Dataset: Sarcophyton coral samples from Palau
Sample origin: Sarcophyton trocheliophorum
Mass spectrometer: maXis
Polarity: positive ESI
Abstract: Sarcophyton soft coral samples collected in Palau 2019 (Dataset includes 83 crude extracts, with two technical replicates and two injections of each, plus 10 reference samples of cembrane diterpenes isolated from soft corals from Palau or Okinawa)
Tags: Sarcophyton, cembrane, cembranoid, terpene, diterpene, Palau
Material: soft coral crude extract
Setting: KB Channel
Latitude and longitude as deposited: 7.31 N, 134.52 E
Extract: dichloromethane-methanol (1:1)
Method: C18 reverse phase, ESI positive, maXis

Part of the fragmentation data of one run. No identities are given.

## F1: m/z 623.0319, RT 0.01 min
mz,intensity
289.9306,6
331.9437,13
351.9499,8
393.9627,21
413.9710,15
415.9655,12
455.9832,19
457.9783,7
475.9893,20
477.9849,38
540.0046,90
541.0045,10
558.0139,30
623.0312,100

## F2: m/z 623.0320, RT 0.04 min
mz,intensity
289.9291,7
331.9435,10
351.9501,9
393.9630,21
413.9705,15
415.9667,11
455.9823,17
457.9804,6
475.9899,22
477.9848,39
540.0045,96
541.0067,10
558.0155,28
623.0322,100

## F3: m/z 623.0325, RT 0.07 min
mz,intensity
289.9298,7
331.9422,13
351.9492,6
393.9626,20
413.9688,14
415.9673,12
455.9826,18
457.9784,6
475.9908,18
477.9856,33
540.0035,88
541.0050,11
558.0149,28
623.0319,100

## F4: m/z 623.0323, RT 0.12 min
mz,intensity
289.9285,6
331.9435,13
351.9503,7
393.9632,23
413.9699,12
415.9655,14
455.9825,20
457.9779,7
475.9900,17
477.9849,33
540.0043,85
541.0056,10
558.0149,30
623.0319,100

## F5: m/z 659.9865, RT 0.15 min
mz,intensity
325.2032,8
327.2148,7
339.1816,19
340.1889,14
341.1989,100
342.2009,19
343.1754,5
343.2149,42
344.2222,16
345.2266,8
355.1855,13
355.2149,10
357.1957,23
622.0286,9

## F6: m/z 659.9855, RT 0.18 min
mz,intensity
326.2047,10
339.1816,14
341.1982,100
342.2014,18
343.2148,62
344.2160,6
345.1852,6
345.2292,12
355.1780,15
355.2120,8
357.1964,16
358.1940,12
359.1674,8
359.2125,8

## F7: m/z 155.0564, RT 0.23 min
mz,intensity
68.0116,4
95.0274,19
109.0450,100
110.0525,59
111.0587,8
137.0441,11
155.0568,42

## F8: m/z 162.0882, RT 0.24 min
mz,intensity
82.0290,2
83.0368,3
84.9944,14
88.0408,4
98.0638,5
100.0441,3
102.0596,25
103.0071,16
114.0611,6
116.0136,2
116.0779,21
119.9578,3
160.0727,32
162.0881,100

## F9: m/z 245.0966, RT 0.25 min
mz,intensity
100.0794,10
104.0755,10
112.0198,8
118.0929,17
137.0435,30
150.0534,20
184.0615,17
186.0782,100
190.0287,13
198.0588,27
199.0874,8
209.0726,13
230.0720,30
245.0969,42

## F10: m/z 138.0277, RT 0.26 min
mz,intensity
64.9999,3
77.9978,24
79.0051,8
80.0122,2
92.0158,31
93.0234,16
94.0317,54
95.0350,7
96.0110,18
110.0292,13
119.0054,2
125.0188,3
136.0122,3
138.0279,100

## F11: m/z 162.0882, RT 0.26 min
mz,intensity
83.0373,4
84.0445,4
84.9934,7
88.0409,4
98.0638,10
101.0268,4
102.0591,18
103.0071,10
103.0623,3
114.0605,10
116.0771,23
142.0590,2
160.0726,38
162.0884,100

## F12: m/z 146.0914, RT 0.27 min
mz,intensity
70.0272,4
82.0303,2
84.0462,7
85.0543,6
86.0255,3
87.0097,2
100.0795,5
101.0149,4
102.0593,3
114.0241,5
128.0422,16
129.0501,3
144.0756,100
146.0917,70

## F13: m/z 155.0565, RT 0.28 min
mz,intensity
68.0118,4
95.0272,22
109.0451,100
110.0527,60
111.0586,8
137.0438,10
155.0569,45

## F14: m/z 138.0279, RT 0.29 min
mz,intensity
65.0005,4
77.9978,28
79.0056,11
80.0117,2
92.0162,31
93.0233,18
94.0318,57
95.0356,4
96.0117,17
110.0037,2
110.0290,11
125.0181,3
136.0119,2
138.0279,100

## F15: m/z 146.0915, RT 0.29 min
mz,intensity
72.0059,6
84.0462,7
85.0534,5
103.0216,4
111.9920,5
112.9983,10
115.0241,8
128.0415,20
129.0468,6
142.0392,5
143.0471,14
144.0521,14
144.0764,100
146.0921,57

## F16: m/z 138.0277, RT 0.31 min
mz,intensity
65.0003,4
77.9980,28
79.0054,8
80.0124,3
92.0158,28
93.0233,15
94.0318,57
95.0347,7
96.0115,18
110.0291,14
111.0313,1
125.0180,3
136.0124,2
138.0277,100

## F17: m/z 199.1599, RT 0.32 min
mz,intensity
71.0484,5
82.0294,5
83.0260,4
84.0093,4
84.0460,7
99.0589,6
100.0435,100
100.0794,23
105.0377,6
112.0451,4
127.0589,6
141.0769,12
197.1443,7
199.1608,8

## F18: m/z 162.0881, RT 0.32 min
mz,intensity
91.0213,5
98.0636,5
102.0591,10
103.0232,6
114.0606,9
115.0240,21
116.0762,8
117.0384,23
143.0466,43
144.0545,100
145.0564,9
155.0349,8
160.0730,20
162.0882,57

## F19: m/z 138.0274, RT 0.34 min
mz,intensity
65.0006,5
77.9977,27
79.0052,11
80.0128,2
92.0157,33
93.0228,18
94.0315,59
95.0346,3
96.0117,19
110.0289,14
121.0588,3
125.0176,3
136.0124,5
138.0274,100

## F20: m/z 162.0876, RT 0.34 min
mz,intensity
84.9933,5
91.0214,7
94.0307,4
98.0658,7
102.0589,28
103.0083,9
114.0600,9
115.0236,8
116.0772,19
117.0381,10
143.0457,13
144.0542,25
160.0725,37
162.0877,100

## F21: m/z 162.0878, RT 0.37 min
mz,intensity
82.0312,5
91.0207,6
98.0631,11
99.0696,6
100.0437,5
102.0594,17
114.0609,7
116.0767,13
117.0387,6
128.0331,5
143.0467,13
144.0549,41
160.0718,37
162.0881,100

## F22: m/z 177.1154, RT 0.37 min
mz,intensity
77.0015,9
79.0181,15
82.0305,5
103.0224,29
105.0131,5
105.0381,100
106.0412,9
108.0498,6
120.0503,3
121.0596,5
135.0647,4
147.9496,16
149.9474,9
177.1151,13

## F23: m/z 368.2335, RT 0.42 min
mz,intensity
93.0367,6
105.0378,7
107.0539,9
109.0332,7
123.0514,10
133.0739,8
135.0531,11
143.0593,7
145.0746,8
149.0706,11
157.0767,7
159.0924,7
161.0715,10
368.2339,100

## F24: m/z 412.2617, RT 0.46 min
mz,intensity
123.0501,34
133.0737,35
135.0528,40
145.0748,38
147.0545,37
153.0654,37
159.0927,36
161.0714,49
165.0676,40
175.0882,42
182.0950,44
410.2493,62
410.2784,62
412.2622,100

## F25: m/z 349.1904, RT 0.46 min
mz,intensity
105.0381,81
109.0340,83
119.0557,70
131.0572,81
135.0529,96
145.0748,78
147.0544,79
149.0702,100
157.0766,71
159.0553,67
159.0916,65
161.0719,90
165.0675,68
175.0890,66

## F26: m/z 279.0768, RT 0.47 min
mz,intensity
92.0156,34
95.0269,5
105.0379,4
108.0133,62
122.0418,11
123.0497,4
124.0580,100
125.0607,7
155.9861,43
186.0115,31
204.0237,45
213.0946,23
214.0981,4
279.0767,10

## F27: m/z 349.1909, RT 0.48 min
mz,intensity
105.0382,72
107.0541,69
109.0336,68
119.0559,77
121.0352,73
131.0579,65
133.0738,72
135.0531,74
143.0591,63
145.0748,93
149.0706,81
157.0760,75
161.0720,100
175.0891,77

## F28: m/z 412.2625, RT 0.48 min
mz,intensity
105.0384,56
107.0541,51
123.0510,54
133.0731,65
135.0530,70
145.0742,51
149.0696,67
153.0653,61
161.0712,61
165.0669,48
175.0881,94
410.2477,100
410.2776,83
412.2616,98

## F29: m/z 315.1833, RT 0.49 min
mz,intensity
105.0386,97
119.0556,100
131.0573,80
133.0730,67
143.0588,68
145.0750,95
147.0540,88
149.0701,73
157.0758,84
159.0553,81
161.0720,99
169.0774,64
173.0735,79
175.0890,72

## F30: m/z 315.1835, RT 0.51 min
mz,intensity
105.0384,88
107.0537,79
119.0557,86
131.0572,87
133.0737,78
135.0522,98
143.0589,89
145.0743,100
147.0544,94
157.0761,92
159.0554,79
161.0714,95
173.0733,97
175.0889,74
